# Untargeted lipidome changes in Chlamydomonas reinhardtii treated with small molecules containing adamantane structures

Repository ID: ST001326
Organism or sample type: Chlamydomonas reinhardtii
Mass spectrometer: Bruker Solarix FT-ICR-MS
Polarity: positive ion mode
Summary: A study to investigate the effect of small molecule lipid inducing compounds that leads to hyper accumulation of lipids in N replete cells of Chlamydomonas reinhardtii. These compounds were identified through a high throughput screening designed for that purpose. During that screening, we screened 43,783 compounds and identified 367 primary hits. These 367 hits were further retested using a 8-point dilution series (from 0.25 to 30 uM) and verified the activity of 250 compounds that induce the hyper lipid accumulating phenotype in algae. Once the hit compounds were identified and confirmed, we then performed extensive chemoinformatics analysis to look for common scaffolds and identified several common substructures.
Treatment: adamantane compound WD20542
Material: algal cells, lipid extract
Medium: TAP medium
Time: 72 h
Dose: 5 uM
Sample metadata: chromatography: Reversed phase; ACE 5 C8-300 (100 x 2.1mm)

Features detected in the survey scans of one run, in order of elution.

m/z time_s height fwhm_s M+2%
764.509 1371 3.1e6 11 -
1659.761 1371 2.0e6 7 -
1815.615 1371 5.2e6 5 -
589.459 1371 1.9e6 12 -
1816.305 1372 4.1e6 23 -
469.727 1372 2.7e6 22 -
809.541 1372 2.3e6 11 -
992.577 1372 2.1e6 34 -
1813.295 1373 4.3e6 21 -
801.589 1373 3.3e6 20 -
645.920 1373 2.5e6 4 -
1651.921 1373 7.6e6 11 85
1814.616 1373 5.7e6 11 -
762.511 1373 4.9e6 13 -
1652.733 1373 2.6e6 5 -
762.398 1373 2.3e6 11 -
1651.399 1373 1.8e6 11 76
1936.429 1374 5.5e6 5 -
1813.613 1374 3.5e6 11 -
302.489 1374 3.4e6 28 -
762.465 1374 3.3e6 11 -
1932.255 1375 4.9e6 5 -
302.503 1375 3.0e6 27 -
573.478 1375 2.0e6 13 -
908.282 1375 5.7e6 32 -
800.555 1375 5.3e6 20 -
645.981 1375 2.9e6 4 -
646.448 1375 2.2e6 4 -
645.516 1375 2.2e6 5 -
800.585 1376 6.7e6 18 -
454.236 1376 6.0e6 30 -
454.719 1376 5.2e6 26 -
302.823 1376 2.2e6 29 -
800.460 1377 2.9e6 19 -
748.528 1378 4.4e6 5 -
453.795 1378 3.3e6 27 -
909.281 1379 3.4e6 38 -
1736.004 1379 2.9e6 9 106
1718.404 1379 3.3e6 9 102
1101.510 1379 2.9e6 39 -
